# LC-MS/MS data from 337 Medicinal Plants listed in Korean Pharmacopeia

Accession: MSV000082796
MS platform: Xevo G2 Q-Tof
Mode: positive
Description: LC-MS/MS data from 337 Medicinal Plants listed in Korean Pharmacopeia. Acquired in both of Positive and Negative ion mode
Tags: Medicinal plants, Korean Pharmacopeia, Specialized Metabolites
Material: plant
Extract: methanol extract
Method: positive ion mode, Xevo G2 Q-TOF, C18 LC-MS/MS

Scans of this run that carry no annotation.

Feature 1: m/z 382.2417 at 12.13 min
Ion m/z | relative abundance %
--- | ---
103.056 | 6.50
115.053 | 3.69
117.072 | 4.61
121.100 | 5.04
124.076 | 4.92
131.050 | 32.37
135.044 | 100.00
136.049 | 7.48
145.062 | 3.69
161.062 | 5.29

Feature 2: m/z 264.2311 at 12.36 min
Ion m/z | relative abundance %
--- | ---
109.065 | 15.78
112.074 | 100.00
121.100 | 15.82
122.092 | 16.22
124.106 | 16.20
124.114 | 36.40
138.091 | 65.87
164.105 | 15.91
236.238 | 20.87
264.234 | 96.19

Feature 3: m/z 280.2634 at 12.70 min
Ion m/z | relative abundance %
--- | ---
102.090 | 27.49
105.068 | 28.25
116.106 | 23.45
129.072 | 39.01
130.121 | 23.65
135.042 | 93.80
157.065 | 42.11
201.091 | 20.37
242.244 | 100.00
242.258 | 28.22

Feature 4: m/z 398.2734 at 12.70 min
Ion m/z | relative abundance %
--- | ---
103.049 | 4.19
103.054 | 9.17
123.046 | 4.40
129.065 | 4.85
131.049 | 23.90
135.043 | 100.00
136.049 | 12.59
145.062 | 6.32
161.060 | 11.10
187.075 | 5.01

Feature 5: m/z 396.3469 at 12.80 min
Ion m/z | relative abundance %
--- | ---
103.054 | 13.23
112.075 | 21.75
131.048 | 36.77
135.043 | 100.00
136.045 | 8.42
138.092 | 4.50
140.108 | 4.48
157.064 | 5.30
161.057 | 7.42
187.077 | 6.48

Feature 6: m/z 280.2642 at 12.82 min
Ion m/z | relative abundance %
--- | ---
103.049 | 32.28
115.051 | 29.05
129.070 | 27.10
135.043 | 100.00
136.042 | 20.20
145.099 | 20.45
157.066 | 43.12
158.071 | 21.92
173.060 | 34.13
201.084 | 22.90

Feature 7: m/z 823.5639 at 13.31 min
Ion m/z | relative abundance %
--- | ---
135.043 | 100.00
136.045 | 11.96
184.070 | 12.28
339.195 | 67.53
410.299 | 31.64
412.286 | 85.16
412.315 | 23.79
413.273 | 12.95
413.293 | 17.92
420.178 | 10.31

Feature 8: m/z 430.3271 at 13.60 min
Ion m/z | relative abundance %
--- | ---
149.085 | 14.76
160.072 | 26.46
175.090 | 13.64
188.105 | 16.46
273.200 | 10.47
356.247 | 100.00
356.263 | 88.09
357.278 | 13.84
368.281 | 11.54
412.315 | 13.96

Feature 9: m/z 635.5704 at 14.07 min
Ion m/z | relative abundance %
--- | ---
112.073 | 4.07
138.086 | 5.63
152.104 | 3.05
178.128 | 5.66
205.195 | 3.09
309.271 | 3.40
318.278 | 100.00
318.290 | 30.44
319.273 | 7.57
319.287 | 21.22

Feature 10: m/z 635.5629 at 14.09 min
Ion m/z | relative abundance %
--- | ---
107.083 | 3.62
112.075 | 8.74
137.042 | 3.62
154.120 | 2.99
218.122 | 2.73
318.271 | 33.72
318.281 | 100.00
319.283 | 23.16
479.242 | 2.79
581.545 | 6.51

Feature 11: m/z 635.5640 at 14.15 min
Ion m/z | relative abundance %
--- | ---
109.097 | 3.61
112.075 | 35.25
121.102 | 6.18
123.116 | 2.45
140.107 | 6.02
205.191 | 2.49
318.278 | 100.00
319.270 | 8.95
319.282 | 29.25
581.545 | 3.70

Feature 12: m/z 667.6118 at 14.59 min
Ion m/z | relative abundance %
--- | ---
109.099 | 4.10
121.103 | 5.10
128.106 | 3.19
135.114 | 4.18
266.245 | 2.04
334.309 | 100.00
335.303 | 12.13
335.317 | 13.44
336.317 | 2.07
338.307 | 3.59

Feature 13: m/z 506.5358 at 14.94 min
Ion m/z | relative abundance %
--- | ---
102.089 | 3.13
109.099 | 4.59
111.115 | 3.80
142.156 | 2.34
170.189 | 2.55
239.236 | 3.04
256.261 | 25.63
257.262 | 4.55
268.298 | 100.00
269.302 | 20.79

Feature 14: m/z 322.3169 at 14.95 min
Ion m/z | relative abundance %
--- | ---
112.074 | 100.00
113.078 | 7.88
127.097 | 2.12
140.105 | 12.93
154.121 | 18.01
155.126 | 2.23
168.138 | 9.17
182.154 | 4.24
196.167 | 3.94

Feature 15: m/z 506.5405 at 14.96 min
Ion m/z | relative abundance %
--- | ---
102.090 | 2.87
109.098 | 4.91
111.114 | 4.57
123.114 | 2.42
239.234 | 3.97
256.261 | 27.56
257.264 | 5.40
268.298 | 100.00
269.300 | 20.53
270.301 | 2.78

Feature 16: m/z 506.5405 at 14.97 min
Ion m/z | relative abundance %
--- | ---
102.090 | 2.49
109.100 | 3.37
111.114 | 3.79
123.115 | 2.83
156.176 | 2.64
256.262 | 23.54
257.267 | 5.69
268.299 | 100.00
269.302 | 21.08
270.304 | 2.51

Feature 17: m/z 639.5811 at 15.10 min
Ion m/z | relative abundance %
--- | ---
107.078 | 3.78
138.062 | 5.87
209.104 | 7.65
235.193 | 4.86
308.127 | 13.09
320.292 | 100.00
321.280 | 5.64
321.304 | 24.79
524.355 | 6.41
585.555 | 7.80

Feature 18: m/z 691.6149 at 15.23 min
Ion m/z | relative abundance %
--- | ---
112.076 | 13.79
346.298 | 24.54
346.313 | 100.00
347.301 | 11.48
347.314 | 13.32

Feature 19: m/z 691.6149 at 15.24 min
Ion m/z | relative abundance %
--- | ---
112.075 | 9.95
121.095 | 7.79
135.115 | 4.39
140.103 | 6.02
185.053 | 2.78
346.308 | 100.00
346.322 | 34.33
347.293 | 4.83
347.316 | 33.79
348.318 | 3.63

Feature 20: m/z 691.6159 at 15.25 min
Ion m/z | relative abundance %
--- | ---
109.093 | 2.19
112.073 | 11.72
140.108 | 2.16
346.310 | 100.00
347.307 | 12.82
347.319 | 13.38
348.317 | 2.96
558.711 | 2.62

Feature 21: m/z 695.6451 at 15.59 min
Ion m/z | relative abundance %
--- | ---
112.073 | 6.11
348.324 | 100.00
349.322 | 12.66
349.334 | 12.18
350.333 | 2.15

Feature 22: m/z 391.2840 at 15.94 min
Ion m/z | relative abundance %
--- | ---
105.034 | 10.03
112.076 | 6.38
126.090 | 12.16
149.022 | 7.29
168.083 | 7.14
197.196 | 7.75
199.065 | 15.81
212.073 | 8.06
350.341 | 100.00
376.352 | 8.06

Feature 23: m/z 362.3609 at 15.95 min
Ion m/z | relative abundance %
--- | ---
107.082 | 26.83
107.087 | 29.69
109.096 | 100.00
110.061 | 34.79
121.097 | 56.35
126.092 | 75.68
128.105 | 42.26
137.127 | 23.54
142.121 | 22.89
154.124 | 42.48

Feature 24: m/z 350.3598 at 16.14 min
Ion m/z | relative abundance %
--- | ---
112.075 | 100.00
138.090 | 4.15
140.102 | 6.71
140.108 | 8.59
154.122 | 16.46
168.140 | 7.46
210.183 | 4.09
282.278 | 32.98
283.282 | 7.26
312.328 | 11.89

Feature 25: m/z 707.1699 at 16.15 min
Ion m/z | relative abundance %
--- | ---
119.083 | 0.95
255.168 | 0.71
261.234 | 0.87
266.999 | 0.69
270.228 | 0.71
280.267 | 0.67
427.354 | 0.80
582.353 | 0.94
626.352 | 1.96
707.172 | 100.00

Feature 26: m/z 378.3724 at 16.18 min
Ion m/z | relative abundance %
--- | ---
109.099 | 49.00
121.103 | 19.42
135.114 | 21.51
142.123 | 17.82
168.135 | 21.39
284.295 | 100.00
291.272 | 13.13
340.359 | 76.51
341.359 | 27.29
378.372 | 63.28

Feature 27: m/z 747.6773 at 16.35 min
Ion m/z | relative abundance %
--- | ---
112.079 | 5.42
353.222 | 2.61
374.309 | 2.22
374.340 | 100.00
375.331 | 11.50
375.347 | 17.59
376.340 | 2.54
376.363 | 2.58

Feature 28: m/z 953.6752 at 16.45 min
Ion m/z | relative abundance %
--- | ---
953.677 | 100.00

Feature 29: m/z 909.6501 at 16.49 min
Ion m/z | relative abundance %
--- | ---
909.651 | 100.00

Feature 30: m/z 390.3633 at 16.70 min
Ion m/z | relative abundance %
--- | ---
109.097 | 38.50
111.119 | 25.10
123.114 | 31.98
133.098 | 25.92
136.086 | 26.32
154.112 | 26.65
252.232 | 29.15
320.283 | 36.86
322.325 | 29.98
390.360 | 100.00

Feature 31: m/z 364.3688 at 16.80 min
Ion m/z | relative abundance %
--- | ---
102.085 | 11.05
109.100 | 18.62
112.076 | 28.42
126.089 | 10.11
196.173 | 8.56
284.271 | 12.02
284.293 | 100.00
284.318 | 9.42
285.297 | 19.97
308.297 | 12.37

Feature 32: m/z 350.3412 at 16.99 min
Ion m/z | relative abundance %
--- | ---
109.102 | 1.56
111.119 | 3.41
112.077 | 5.00
121.102 | 2.12
138.083 | 2.51
138.094 | 11.00
139.096 | 2.84
140.100 | 1.67
140.108 | 2.58
350.341 | 100.00

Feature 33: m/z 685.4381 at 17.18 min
Ion m/z | relative abundance %
--- | ---
112.074 | 8.16
113.080 | 3.93
265.116 | 4.41
313.279 | 4.78
475.138 | 3.75
517.426 | 4.23
529.469 | 5.74
574.420 | 5.38
575.430 | 5.44
685.444 | 100.00

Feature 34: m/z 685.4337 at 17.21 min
Ion m/z | relative abundance %
--- | ---
112.075 | 9.75
159.080 | 2.47
271.240 | 3.31
293.124 | 3.31
293.138 | 3.41
333.302 | 2.57
349.275 | 2.47
386.327 | 2.57
574.438 | 2.33
685.443 | 100.00

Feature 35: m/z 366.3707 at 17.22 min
Ion m/z | relative abundance %
--- | ---
109.102 | 13.71
117.071 | 6.67
123.114 | 7.89
156.131 | 8.62
254.299 | 5.58
284.291 | 26.22
310.301 | 18.44
310.313 | 69.14
311.308 | 13.95
366.375 | 100.00

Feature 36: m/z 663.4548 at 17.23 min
Ion m/z | relative abundance %
--- | ---
251.044 | 5.38
327.077 | 59.47
328.079 | 7.26
383.143 | 61.91
384.141 | 15.52
439.205 | 57.23
440.212 | 10.11
495.268 | 100.00
496.268 | 33.84
551.330 | 10.50

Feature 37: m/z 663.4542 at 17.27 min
Ion m/z | relative abundance %
--- | ---
327.077 | 52.93
328.085 | 9.80
383.140 | 55.66
384.142 | 14.53
439.202 | 72.51
440.194 | 11.10
440.209 | 17.26
495.264 | 100.00
496.268 | 38.45
551.332 | 21.58

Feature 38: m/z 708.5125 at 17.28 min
Ion m/z | relative abundance %
--- | ---
327.077 | 18.15
383.140 | 15.59
439.201 | 49.17
439.220 | 8.62
440.208 | 8.17
495.268 | 100.00
496.275 | 28.15
551.326 | 30.69
552.341 | 11.65
607.398 | 14.92

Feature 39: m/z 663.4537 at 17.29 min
Ion m/z | relative abundance %
--- | ---
327.078 | 36.57
328.075 | 7.21
383.141 | 46.97
384.144 | 12.28
439.202 | 71.29
440.208 | 18.85
495.266 | 100.00
496.268 | 31.10
551.328 | 15.32
552.334 | 8.69

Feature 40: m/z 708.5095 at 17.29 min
Ion m/z | relative abundance %
--- | ---
327.080 | 7.87
383.140 | 34.40
439.203 | 49.66
440.207 | 16.38
495.266 | 100.00
496.267 | 38.09
551.329 | 37.67
552.322 | 15.95
552.340 | 9.92
553.339 | 6.65

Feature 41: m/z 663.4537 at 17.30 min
Ion m/z | relative abundance %
--- | ---
327.076 | 44.70
328.075 | 9.28
383.142 | 71.44
384.141 | 15.00
439.203 | 84.81
440.205 | 23.08
495.265 | 100.00
496.261 | 27.12
496.277 | 21.53
551.325 | 18.29

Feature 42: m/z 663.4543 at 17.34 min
Ion m/z | relative abundance %
--- | ---
327.078 | 52.69
328.080 | 8.73
383.139 | 79.64
384.142 | 16.61
439.203 | 98.83
440.208 | 16.56
495.265 | 100.00
496.268 | 41.55
497.276 | 7.35
551.333 | 19.56

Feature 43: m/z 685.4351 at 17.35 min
Ion m/z | relative abundance %
--- | ---
107.083 | 3.03
111.037 | 1.95
135.040 | 1.61
202.088 | 2.49
231.092 | 1.85
238.162 | 2.24
429.309 | 1.85
511.399 | 2.39
629.357 | 2.29
685.440 | 100.00

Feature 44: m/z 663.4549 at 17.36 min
Ion m/z | relative abundance %
--- | ---
327.076 | 46.68
383.139 | 61.33
384.142 | 12.65
439.200 | 64.06
440.208 | 18.66
495.266 | 100.00
496.252 | 10.19
496.275 | 21.95
551.327 | 14.44
552.330 | 9.27

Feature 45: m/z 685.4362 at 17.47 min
Ion m/z | relative abundance %
--- | ---
140.114 | 5.55
147.117 | 8.56
221.080 | 10.61
260.239 | 5.55
270.222 | 6.03
293.125 | 11.57
311.138 | 5.66
666.620 | 6.51
683.482 | 9.52
685.440 | 100.00

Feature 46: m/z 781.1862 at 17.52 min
Ion m/z | relative abundance %
--- | ---
163.145 | 0.85
184.065 | 2.48
184.076 | 7.29
285.037 | 0.97
334.985 | 1.75
381.214 | 1.00
544.429 | 1.03
615.109 | 1.04
685.430 | 0.71
781.190 | 100.00

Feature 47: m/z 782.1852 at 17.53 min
Ion m/z | relative abundance %
--- | ---
117.068 | 0.85
184.065 | 1.42
184.071 | 3.36
184.079 | 1.40
283.051 | 1.25
562.502 | 1.06
573.896 | 0.94
753.682 | 0.89
771.737 | 1.03
782.188 | 100.00

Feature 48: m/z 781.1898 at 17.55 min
Ion m/z | relative abundance %
--- | ---
184.069 | 3.11
184.076 | 1.91
184.086 | 0.70
225.068 | 0.54
268.983 | 0.72
270.994 | 0.59
349.191 | 0.67
727.607 | 0.53
767.148 | 0.56
781.190 | 100.00

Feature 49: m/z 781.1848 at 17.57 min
Ion m/z | relative abundance %
--- | ---
184.077 | 4.75
268.991 | 0.57
284.055 | 0.55
314.251 | 0.58
344.028 | 0.52
358.094 | 0.55
403.318 | 0.66
462.936 | 0.52
781.188 | 100.00

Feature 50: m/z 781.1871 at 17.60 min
Ion m/z | relative abundance %
--- | ---
184.071 | 4.24
184.081 | 0.82
286.145 | 1.02
317.202 | 1.10
342.019 | 1.14
397.413 | 0.83
398.138 | 1.21
400.965 | 0.84
777.973 | 1.17
781.187 | 100.00

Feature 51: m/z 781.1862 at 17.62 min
Ion m/z | relative abundance %
--- | ---
104.109 | 3.91
175.041 | 2.35
184.077 | 7.78
229.015 | 1.56
374.340 | 1.59
415.877 | 2.29
443.257 | 1.62
535.259 | 1.81
574.470 | 1.81
781.187 | 100.00

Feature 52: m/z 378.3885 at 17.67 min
Ion m/z | relative abundance %
--- | ---
112.075 | 100.00
113.079 | 3.28
140.105 | 21.37
154.121 | 17.43
156.138 | 3.97
168.140 | 6.82
252.234 | 4.45
294.282 | 3.21
310.307 | 11.52
310.323 | 3.08

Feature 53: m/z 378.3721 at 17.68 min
Ion m/z | relative abundance %
--- | ---
112.073 | 97.41
140.101 | 5.38
140.107 | 14.47
142.119 | 3.66
154.119 | 15.88
168.134 | 7.19
266.246 | 3.26
308.300 | 4.23
310.309 | 19.80
378.372 | 100.00

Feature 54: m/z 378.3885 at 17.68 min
Ion m/z | relative abundance %
--- | ---
112.074 | 100.00
127.093 | 6.67
127.103 | 7.47
140.105 | 22.81
154.124 | 14.02
168.139 | 14.50
182.148 | 4.77
196.163 | 7.08
310.308 | 40.20
311.315 | 7.56

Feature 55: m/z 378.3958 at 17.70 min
Ion m/z | relative abundance %
--- | ---
112.070 | 31.91
112.076 | 100.00
113.076 | 12.90
154.119 | 9.48
154.126 | 9.41
182.153 | 12.31
266.247 | 14.10
310.308 | 65.72
310.323 | 11.52
311.317 | 14.53

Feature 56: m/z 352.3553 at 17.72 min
Ion m/z | relative abundance %
--- | ---
109.099 | 71.71
133.052 | 75.25
140.109 | 76.16
157.145 | 53.11
184.165 | 69.94
250.965 | 58.42
266.999 | 100.00
267.008 | 40.80
309.685 | 58.42
312.308 | 38.97

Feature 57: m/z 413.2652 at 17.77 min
Ion m/z | relative abundance %
--- | ---
142.155 | 7.32
176.145 | 7.20
232.201 | 10.02
256.195 | 7.20
302.286 | 100.00
303.284 | 9.77
304.281 | 9.64
330.275 | 18.58
330.284 | 29.42
376.370 | 7.75

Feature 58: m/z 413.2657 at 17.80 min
Ion m/z | relative abundance %
--- | ---
107.069 | 18.08
232.158 | 17.13
232.207 | 17.79
302.280 | 91.70
302.291 | 100.00
303.287 | 46.00
312.270 | 45.70
330.269 | 15.16
330.283 | 56.30
376.359 | 24.85

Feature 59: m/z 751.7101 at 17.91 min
Ion m/z | relative abundance %
--- | ---
112.073 | 4.29
175.151 | 2.86
195.156 | 3.66
222.177 | 3.24
376.346 | 48.10
376.359 | 100.00
377.364 | 52.20
378.359 | 5.40
451.306 | 3.05
719.518 | 2.72

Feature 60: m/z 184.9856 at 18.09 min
Ion m/z | relative abundance %
--- | ---
100.955 | 54.69
101.955 | 13.24
101.963 | 17.91
102.952 | 100.00
104.951 | 11.70
104.956 | 10.84
118.966 | 27.47
121.967 | 10.12
122.967 | 15.42
135.969 | 8.91

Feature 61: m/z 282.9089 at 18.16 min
Ion m/z | relative abundance %
--- | ---
113.959 | 36.67
156.861 | 13.04
158.916 | 11.68
172.862 | 53.86
173.862 | 14.56
189.871 | 14.73
190.874 | 100.00
194.904 | 14.92
200.846 | 16.89
213.884 | 14.92

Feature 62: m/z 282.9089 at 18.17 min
Ion m/z | relative abundance %
--- | ---
113.961 | 26.39
172.855 | 62.65
172.863 | 65.53
173.868 | 23.01
190.865 | 37.92
190.877 | 100.00
192.878 | 17.50
200.857 | 16.53
218.861 | 20.89
219.876 | 21.58

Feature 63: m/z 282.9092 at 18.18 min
Ion m/z | relative abundance %
--- | ---
116.052 | 21.00
172.857 | 100.00
172.868 | 55.32
174.862 | 32.64
178.892 | 25.37
190.871 | 80.42
190.880 | 36.67
191.866 | 23.91
191.880 | 28.20
200.854 | 24.52

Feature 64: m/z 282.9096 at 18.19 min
Ion m/z | relative abundance %
--- | ---
113.961 | 23.54
156.869 | 13.85
172.863 | 100.00
173.859 | 23.50
174.883 | 17.47
190.870 | 93.85
192.870 | 10.51
200.855 | 20.56
208.886 | 28.44
213.895 | 15.61

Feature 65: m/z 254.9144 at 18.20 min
Ion m/z | relative abundance %
--- | ---
113.960 | 30.49
148.968 | 16.70
155.863 | 28.81
156.867 | 100.00
158.071 | 17.43
172.861 | 31.96
173.876 | 16.70
174.867 | 18.90
174.876 | 67.92
190.875 | 47.31

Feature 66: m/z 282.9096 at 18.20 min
Ion m/z | relative abundance %
--- | ---
113.967 | 25.54
154.872 | 9.63
156.869 | 15.66
172.862 | 82.28
173.867 | 24.51
174.873 | 15.21
185.870 | 7.73
190.872 | 100.00
213.885 | 8.82
218.875 | 13.33

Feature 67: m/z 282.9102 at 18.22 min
Ion m/z | relative abundance %
--- | ---
110.018 | 34.94
113.961 | 48.78
156.865 | 11.62
172.859 | 41.26
172.866 | 44.29
173.858 | 10.36
190.874 | 100.00
192.894 | 8.79
208.881 | 15.58
218.866 | 12.96

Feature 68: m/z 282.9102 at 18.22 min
Ion m/z | relative abundance %
--- | ---
113.962 | 30.42
155.860 | 15.00
172.861 | 100.00
173.864 | 14.67
174.850 | 9.24
190.869 | 68.90
200.854 | 9.33
201.866 | 8.91
213.888 | 24.13
218.866 | 13.18

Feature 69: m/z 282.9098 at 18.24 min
Ion m/z | relative abundance %
--- | ---
110.019 | 20.29
113.959 | 28.69
156.870 | 24.95
172.861 | 100.00
173.863 | 11.91
190.871 | 84.03
200.861 | 11.62
208.879 | 12.90
213.883 | 10.00
218.872 | 20.96

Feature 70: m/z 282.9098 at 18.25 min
Ion m/z | relative abundance %
--- | ---
113.959 | 18.73
113.965 | 25.73
156.867 | 18.35
172.862 | 100.00
173.857 | 19.32
174.880 | 24.73
190.872 | 80.71
190.881 | 38.04
208.891 | 30.69
213.892 | 36.06

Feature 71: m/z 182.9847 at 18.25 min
Ion m/z | relative abundance %
--- | ---
100.950 | 5.08
102.035 | 15.48
109.023 | 7.31
110.012 | 19.75
110.018 | 100.00
111.016 | 11.40
112.018 | 6.32
113.962 | 14.99
126.972 | 6.32
133.034 | 7.18

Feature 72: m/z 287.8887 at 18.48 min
Ion m/z | relative abundance %
--- | ---
132.917 | 48.07
144.913 | 24.82
144.921 | 19.13
160.911 | 26.88
162.873 | 21.19
178.921 | 26.10
180.889 | 20.17
206.914 | 100.00
224.911 | 19.90
245.026 | 27.15

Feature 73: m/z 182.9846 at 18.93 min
Ion m/z | relative abundance %
--- | ---
100.933 | 8.30
112.018 | 7.03
113.962 | 100.00
114.960 | 11.28
131.970 | 24.71
131.973 | 10.12
132.983 | 8.73
138.997 | 10.00
142.962 | 5.32
154.965 | 8.09
